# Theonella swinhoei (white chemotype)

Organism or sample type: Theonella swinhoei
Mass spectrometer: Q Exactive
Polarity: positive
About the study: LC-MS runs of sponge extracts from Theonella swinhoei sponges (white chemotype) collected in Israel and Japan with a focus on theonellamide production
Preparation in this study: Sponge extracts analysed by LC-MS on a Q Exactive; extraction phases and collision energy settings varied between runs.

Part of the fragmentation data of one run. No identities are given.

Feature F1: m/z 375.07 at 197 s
m/z, rel_int
359.066, 4
358.067, 9
357.067, 28
356.070, 4
355.070, 5
305.018, 3
301.059, 9
299.061, 2
289.005, 7
288.007, 25
287.007, 100
286.010, 20
285.009, 27
271.977, 3
270.975, 12
269.979, 2
268.997, 2
268.976, 2
167.055, 3

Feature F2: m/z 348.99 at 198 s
m/z, rel_int
306.860, 7
288.849, 6
278.865, 4
263.993, 9
246.988, 5
245.982, 11
235.997, 3
228.979, 3
226.893, 3
205.927, 5
203.912, 4
201.992, 6
190.964, 7
188.925, 5
176.989, 9
174.992, 6
172.953, 13
171.981, 4
154.942, 7
151.977, 5
139.015, 3
116.995, 3
114.092, 5
98.985, 100
90.948, 6
72.938, 4
57.071, 6
55.935, 5

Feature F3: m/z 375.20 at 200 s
m/z, rel_int
359.066, 5
358.067, 9
357.067, 22
356.069, 2
355.070, 3
305.019, 3
301.059, 9
300.062, 2
289.004, 9
288.007, 24
287.007, 100
286.009, 20
285.009, 24
271.975, 3
270.975, 14
269.975, 3
268.998, 2
263.991, 2
261.042, 4
254.144, 6
253.141, 36
245.981, 4
218.995, 5
211.094, 2

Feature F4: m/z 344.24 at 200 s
m/z, rel_int
252.997, 5
251.000, 9
240.232, 2
176.989, 11
174.992, 50
171.102, 4
147.065, 2
129.055, 4
114.092, 15
98.985, 100

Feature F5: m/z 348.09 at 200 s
m/z, rel_int
320.876, 2
306.860, 6
302.866, 3
300.849, 3
288.849, 6
288.029, 5
278.865, 2
277.858, 3
272.981, 2
264.995, 5
263.992, 45
252.997, 7
246.985, 6
245.982, 64
243.987, 2
237.993, 5
235.997, 6
235.039, 6
217.986, 6
217.029, 4
201.992, 6
183.982, 4
176.989, 24
174.992, 27
171.982, 5
151.977, 4
129.971, 2
98.985, 100

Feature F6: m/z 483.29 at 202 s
m/z, rel_int
481.262, 100
254.144, 2
253.141, 15
157.084, 2

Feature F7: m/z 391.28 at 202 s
m/z, rel_int
359.065, 7
358.068, 17
357.067, 59
356.070, 58
355.069, 8
301.060, 6
300.062, 9
299.061, 14
288.006, 9
287.007, 47
286.010, 51
285.009, 32
269.978, 6
263.992, 14
261.041, 6
260.033, 7
246.988, 5
245.982, 21
225.042, 15
224.064, 5
223.063, 16
218.994, 7
167.055, 8
167.034, 8
150.026, 8
149.023, 100
134.089, 8
133.086, 15

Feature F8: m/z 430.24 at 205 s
m/z, rel_int
430.243, 11
415.254, 6
413.077, 4
371.226, 2
359.026, 3
355.069, 3
327.200, 3
285.009, 3
283.174, 2
239.148, 2
230.139, 18
221.137, 4
217.126, 4
216.123, 35
208.952, 2
202.107, 12
177.112, 28
159.065, 3
133.086, 100
131.070, 5
123.117, 9

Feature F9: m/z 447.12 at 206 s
m/z, rel_int
363.023, 3
362.026, 9
361.026, 37
360.028, 42
359.028, 100
344.993, 3
343.996, 5
342.995, 12
342.017, 3
341.018, 7
326.984, 3
325.986, 4
324.985, 8
226.043, 4
225.043, 15
223.063, 6
177.112, 8
168.056, 4
167.055, 27
150.045, 3
149.045, 20
149.024, 3
147.102, 18
133.086, 30

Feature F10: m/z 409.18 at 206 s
m/z, rel_int
409.183, 35
407.225, 100
367.808, 2
295.878, 3
149.023, 4

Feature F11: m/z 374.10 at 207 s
m/z, rel_int
359.066, 2
358.068, 9
357.067, 27
356.070, 27
355.069, 7
341.038, 2
305.017, 2
304.020, 2
301.059, 8
300.062, 9
299.061, 3
289.004, 7
288.007, 18
287.007, 88
286.010, 100
285.009, 59
270.975, 11
269.978, 10
268.974, 7
267.999, 4
167.056, 4
149.045, 2

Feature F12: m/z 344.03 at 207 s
m/z, rel_int
252.997, 6
251.000, 11
176.989, 10
174.992, 50
114.092, 2
101.024, 3
98.985, 100

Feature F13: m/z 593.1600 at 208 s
m/z, rel_int
418.995, 5
356.070, 2
355.069, 6
344.976, 4
303.020, 8
301.058, 2
300.062, 5
299.061, 21
287.007, 5
286.010, 11
285.009, 43
268.978, 6
240.095, 4
239.095, 20
225.043, 3
221.084, 3
168.055, 2
167.055, 18
149.045, 4
93.055, 2
93.037, 3
92.057, 4
91.058, 100
73.047, 18

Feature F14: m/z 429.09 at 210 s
m/z, rel_int
419.316, 2
361.026, 19
360.028, 29
359.028, 90
355.069, 19
344.975, 23
342.995, 7
341.017, 4
325.212, 4
324.985, 2
320.918, 6
318.922, 6
297.216, 11
285.010, 15
225.043, 6
210.950, 33
208.953, 100
203.127, 6
174.992, 2
172.977, 3
167.055, 27
149.045, 6

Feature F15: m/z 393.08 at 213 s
m/z, rel_int
391.195, 7
359.065, 7
358.068, 15
357.068, 4
356.070, 2
335.130, 6
301.060, 3
289.004, 3
288.006, 10
287.007, 8
286.009, 4
258.092, 4
253.141, 3
233.047, 3
167.034, 7
150.027, 11
149.023, 100
133.086, 3
113.060, 24

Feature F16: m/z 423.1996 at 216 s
m/z, rel_int
423.199, 100
421.204, 22
292.941, 16
268.889, 13
267.882, 11
264.909, 11
254.925, 21
245.958, 11
236.914, 16
228.940, 11
226.894, 13
216.941, 12
151.977, 11
149.023, 21
133.086, 12
121.967, 13
113.060, 12
98.985, 15
90.948, 19
89.060, 29
83.086, 10
74.061, 10
73.029, 12
72.938, 12
71.086, 14
70.066, 10
59.050, 14
57.071, 14

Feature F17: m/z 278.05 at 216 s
m/z, rel_int
222.018, 8
220.002, 10
208.003, 5
206.023, 7
205.016, 7
204.006, 15
192.008, 6
189.992, 9
185.997, 6
181.987, 7
179.000, 15
175.976, 5
165.992, 9
164.984, 15
163.976, 21
161.997, 37
160.990, 6
159.982, 7
151.977, 5
150.027, 8
149.023, 100
146.974, 11
135.945, 5
129.055, 7
116.964, 5
113.060, 18
90.948, 9
89.940, 5

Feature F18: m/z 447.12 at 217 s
m/z, rel_int
363.024, 4
362.026, 10
361.026, 34
360.028, 43
359.028, 100
344.995, 3
343.996, 4
342.994, 9
342.018, 4
341.017, 10
325.986, 4
324.987, 9
227.022, 2
226.043, 3
225.043, 16
223.064, 4
177.112, 16
169.052, 3
168.055, 4
167.055, 29
150.046, 3
149.045, 24
148.105, 4
147.102, 37
134.089, 5
133.086, 61
131.070, 3

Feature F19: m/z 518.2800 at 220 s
m/z, rel_int
503.307, 4
459.281, 3
415.036, 7
371.227, 7
359.028, 11
345.975, 4
344.976, 21
327.201, 3
300.063, 18
299.061, 81
283.175, 3
281.050, 4
239.095, 7
221.138, 13
195.123, 4
177.112, 100
175.096, 12
175.060, 2
167.056, 12
149.045, 19

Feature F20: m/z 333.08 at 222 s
m/z, rel_int
315.111, 2
306.860, 3
288.849, 2
263.080, 13
263.042, 2
246.073, 2
245.069, 20
220.995, 2
203.022, 3
176.989, 11
174.992, 5
100.989, 3
98.985, 100

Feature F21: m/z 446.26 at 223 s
m/z, rel_int
429.268, 3
362.026, 7
361.026, 29
360.028, 38
359.028, 100
344.998, 2
343.999, 3
342.995, 10
342.019, 3
341.017, 8
324.986, 9
230.138, 3
226.043, 4
225.043, 13
223.063, 3
177.112, 17
168.055, 3
167.055, 24
149.045, 21
148.105, 3
147.102, 37
134.089, 6
133.086, 70
131.070, 3

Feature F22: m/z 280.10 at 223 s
m/z, rel_int
230.868, 2
226.893, 3
189.992, 2
180.003, 3
179.000, 45
176.985, 2
160.989, 20
151.977, 2
150.027, 10
149.023, 100
136.953, 6
118.943, 7
113.060, 28
90.948, 3

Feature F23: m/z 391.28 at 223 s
m/z, rel_int
359.065, 7
358.068, 18
357.067, 62
356.070, 54
355.069, 8
301.058, 6
300.062, 9
299.061, 16
288.005, 9
287.007, 47
286.009, 52
285.009, 29
270.975, 5
269.977, 5
263.992, 8
261.040, 5
260.034, 5
245.982, 13
226.043, 4
225.042, 17
224.064, 5
223.063, 17
218.994, 5
167.055, 8
167.034, 9
150.027, 7
149.044, 4
149.023, 100

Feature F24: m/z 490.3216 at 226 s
m/z, rel_int
177.112, 3
147.101, 10
134.090, 2
133.086, 37
131.070, 3
117.091, 2
113.060, 3
104.079, 5
103.076, 67
103.039, 10
90.064, 4
89.060, 100
87.045, 15
73.065, 3
73.029, 3
60.053, 2
59.050, 70

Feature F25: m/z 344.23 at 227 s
m/z, rel_int
252.997, 5
251.000, 9
240.232, 3
177.112, 2
176.989, 10
174.992, 50
133.086, 10
114.092, 6
98.985, 100

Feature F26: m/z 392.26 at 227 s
m/z, rel_int
359.066, 8
358.068, 19
357.068, 48
356.070, 4
355.070, 5
335.132, 3
301.059, 5
300.062, 4
289.005, 5
288.006, 11
287.007, 45
286.010, 11
285.009, 10
270.976, 5
264.180, 5
263.992, 6
261.041, 4
260.033, 3
259.999, 3
258.091, 3
245.982, 10
224.064, 3
220.154, 4
218.995, 3
176.128, 4
167.034, 10
150.027, 10
149.023, 100

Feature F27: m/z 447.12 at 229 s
m/z, rel_int
429.266, 2
362.027, 8
361.026, 29
360.029, 34
359.028, 77
342.994, 9
341.016, 6
324.986, 6
225.042, 13
223.063, 4
177.112, 26
167.055, 18
149.045, 18
148.105, 4
147.102, 56
134.089, 8
133.086, 100

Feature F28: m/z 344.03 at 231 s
m/z, rel_int
252.997, 5
251.000, 10
240.232, 3
176.989, 11
174.992, 51
133.086, 9
114.092, 5
98.985, 100

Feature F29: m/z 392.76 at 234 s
m/z, rel_int
359.066, 8
358.068, 20
357.068, 15
356.069, 4
335.130, 5
301.059, 5
290.196, 3
289.006, 4
288.006, 10
287.007, 20
286.009, 5
285.009, 3
270.974, 3
264.180, 7
263.991, 2
246.984, 3
245.982, 5
227.039, 3
225.061, 2
225.042, 2
223.063, 2
220.154, 6
176.128, 6
167.034, 9
150.027, 12
149.023, 100
133.086, 3
113.060, 15

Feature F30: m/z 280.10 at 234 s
m/z, rel_int
230.868, 2
226.893, 6
208.883, 3
180.003, 4
179.000, 54
177.005, 2
176.985, 3
160.990, 24
150.027, 10
149.023, 100
148.991, 2
136.953, 8
118.943, 7
114.063, 3
113.060, 38
90.948, 3

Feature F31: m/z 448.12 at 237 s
m/z, rel_int
429.268, 5
363.024, 3
362.026, 6
361.025, 24
360.028, 26
359.028, 10
342.016, 2
225.042, 5
177.112, 28
167.056, 7
149.045, 8
148.105, 7
147.101, 64
134.089, 10
133.086, 100
131.070, 3

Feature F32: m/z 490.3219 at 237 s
m/z, rel_int
177.112, 3
147.101, 9
134.089, 3
133.086, 34
131.070, 3
117.092, 2
113.060, 2
104.079, 4
103.076, 70
103.039, 8
90.064, 4
89.060, 100
87.045, 13
73.066, 3
73.029, 2
60.053, 2
59.050, 72

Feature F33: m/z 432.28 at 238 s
m/z, rel_int
415.252, 5
413.077, 9
387.780, 4
361.026, 5
360.028, 5
355.070, 8
352.821, 6
344.975, 7
327.201, 5
325.816, 2
306.859, 3
287.007, 2
285.009, 15
230.139, 7
221.138, 3
216.123, 12
210.950, 10
208.953, 13
202.107, 7
178.115, 2
177.112, 26
175.098, 3
175.075, 2
149.023, 3
147.102, 5
134.089, 13
133.086, 100
131.070, 13

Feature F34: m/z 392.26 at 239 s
m/z, rel_int
359.066, 8
358.068, 19
357.067, 49
356.070, 4
355.069, 4
335.129, 4
301.059, 6
300.062, 5
289.004, 4
288.006, 11
287.007, 45
286.010, 10
285.009, 10
270.975, 5
264.181, 4
263.992, 9
261.041, 5
260.033, 4
258.091, 3
245.982, 14
226.043, 3
225.042, 3
224.065, 4
220.155, 4
218.995, 4
167.034, 9
150.027, 10
149.023, 100

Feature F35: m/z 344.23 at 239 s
m/z, rel_int
252.997, 5
251.000, 9
176.989, 11
174.992, 51
133.086, 7
114.092, 3
98.985, 100

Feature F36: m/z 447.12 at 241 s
m/z, rel_int
429.270, 5
363.024, 4
362.026, 6
361.026, 37
360.029, 44
359.028, 100
343.997, 2
342.994, 8
342.017, 2
341.017, 8
325.987, 4
324.987, 9
226.043, 2
225.043, 14
223.063, 2
177.112, 19
167.055, 27
149.045, 24
148.105, 2
147.102, 51
134.089, 8
133.086, 81

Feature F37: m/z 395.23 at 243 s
m/z, rel_int
393.210, 19
367.809, 5
360.068, 5
355.830, 5
352.821, 5
340.819, 7
337.817, 3
337.038, 4
336.810, 4
336.133, 5
335.130, 21
308.807, 4
295.201, 8
292.006, 7
281.053, 3
276.080, 7
263.042, 6
253.141, 7
239.971, 6
221.961, 5
191.179, 4
187.148, 3
171.101, 5
150.027, 6
149.023, 11
133.086, 9
114.063, 8
113.060, 100

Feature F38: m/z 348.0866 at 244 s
m/z, rel_int
306.860, 3
305.852, 4
263.992, 11
245.982, 13
235.997, 2
217.985, 2
201.992, 6
176.989, 7
174.992, 8
171.982, 4
151.977, 4
116.995, 3
98.985, 100
90.948, 2
89.060, 3
55.935, 2

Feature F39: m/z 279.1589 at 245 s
m/z, rel_int
226.893, 5
208.883, 3
179.000, 31
176.985, 2
160.990, 13
150.027, 9
149.023, 100
136.953, 11
118.943, 13
113.060, 33
90.948, 3
57.071, 19

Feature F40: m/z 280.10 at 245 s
m/z, rel_int
252.883, 2
230.868, 2
226.893, 6
208.883, 3
197.011, 3
180.002, 6
179.000, 77
177.005, 3
176.985, 3
160.989, 31
150.027, 10
149.023, 100
148.991, 2
136.953, 9
118.943, 11
116.964, 2
114.063, 3
113.060, 38
90.948, 4

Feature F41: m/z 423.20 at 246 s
m/z, rel_int
423.199, 100
383.825, 3
381.868, 3
381.818, 4
368.815, 2
365.817, 4
340.821, 4
338.832, 2
335.807, 1
309.930, 5
309.894, 5
306.861, 2
295.878, 1
293.008, 1
292.006, 7
291.919, 2
285.893, 4
268.890, 10
267.882, 4
263.040, 2
261.909, 3
255.966, 2
253.141, 5
239.971, 2
226.894, 1
211.977, 1
149.023, 3
133.086, 3

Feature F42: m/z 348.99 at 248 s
m/z, rel_int
307.851, 5
306.860, 11
305.852, 11
291.125, 5
288.849, 9
288.028, 7
281.053, 8
264.995, 8
263.992, 66
263.042, 16
252.997, 6
246.985, 10
245.982, 84
245.031, 6
237.993, 8
235.997, 8
235.040, 6
220.995, 6
217.986, 8
201.992, 9
183.982, 6
176.989, 34
174.992, 17
171.981, 6
151.977, 6
133.086, 5
113.060, 50
98.985, 100

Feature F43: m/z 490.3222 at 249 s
m/z, rel_int
177.112, 4
147.102, 13
134.090, 3
133.086, 34
117.091, 3
104.079, 5
103.076, 80
90.064, 5
89.060, 100
87.045, 10
73.065, 3
73.029, 3
60.053, 2
59.050, 86

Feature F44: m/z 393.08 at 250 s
m/z, rel_int
359.066, 7
358.068, 13
357.068, 2
335.130, 6
302.059, 3
301.059, 8
299.060, 2
289.004, 3
288.007, 9
287.007, 7
286.009, 3
227.040, 5
226.043, 2
225.061, 6
225.042, 3
224.064, 2
223.064, 4
192.123, 3
167.055, 3
167.034, 9
150.027, 12
149.023, 100
133.086, 2
113.060, 25

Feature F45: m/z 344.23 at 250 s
m/z, rel_int
252.997, 5
251.000, 9
176.989, 10
174.992, 50
133.086, 8
114.092, 2
102.092, 3
98.985, 100

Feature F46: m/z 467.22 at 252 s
m/z, rel_int
467.225, 100
465.232, 5
433.087, 2
432.088, 3
414.778, 2
389.153, 2
385.816, 2
369.833, 2
367.810, 2
364.024, 4
363.024, 21
362.026, 41
361.026, 25
360.028, 10
359.028, 2
345.996, 2
344.017, 2
340.821, 3
253.141, 6
239.089, 2
227.040, 2
225.042, 2
224.064, 2
223.064, 2
169.052, 4
168.055, 3
167.056, 5
133.086, 2

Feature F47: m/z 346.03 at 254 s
m/z, rel_int
306.859, 3
305.852, 4
288.849, 3
263.992, 12
252.997, 6
251.000, 6
245.982, 17
176.989, 15
174.992, 40
133.086, 5
98.985, 100

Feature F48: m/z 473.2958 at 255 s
m/z, rel_int
177.112, 2
175.076, 2
147.102, 5
133.086, 29
131.070, 7
129.055, 7
113.060, 6
104.079, 3
103.076, 60
101.060, 2
90.064, 4
89.060, 100
87.045, 36
73.065, 4
73.029, 6
60.053, 2
59.050, 79

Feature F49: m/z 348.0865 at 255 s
m/z, rel_int
306.859, 3
305.852, 3
263.993, 11
245.982, 13
235.997, 3
217.985, 3
201.992, 6
183.982, 2
176.989, 8
174.992, 8
171.982, 4
151.977, 3
116.995, 3
98.985, 100
89.060, 3

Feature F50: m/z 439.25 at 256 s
m/z, rel_int
437.236, 100
421.782, 19
419.788, 15
418.777, 12
399.873, 17
399.828, 25
395.803, 12
381.823, 24
380.808, 20
367.809, 13
358.831, 25
357.825, 19
352.820, 14
340.820, 39
339.811, 15
339.089, 16
323.020, 14
308.809, 12
267.883, 12
266.958, 23
253.141, 42
239.971, 14
221.961, 11
177.113, 11
157.086, 11
149.024, 12
139.076, 12
133.086, 47

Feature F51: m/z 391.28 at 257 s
m/z, rel_int
359.066, 8
358.068, 22
357.068, 67
356.070, 66
355.070, 10
301.059, 9
300.061, 8
299.062, 17
288.005, 10
287.007, 54
286.010, 62
285.009, 35
278.044, 6
270.974, 5
269.978, 6
263.992, 16
261.042, 7
260.034, 7
246.986, 6
245.982, 26
225.042, 14
224.065, 6
223.064, 17
218.995, 8
167.055, 9
167.034, 10
150.027, 9
149.023, 100
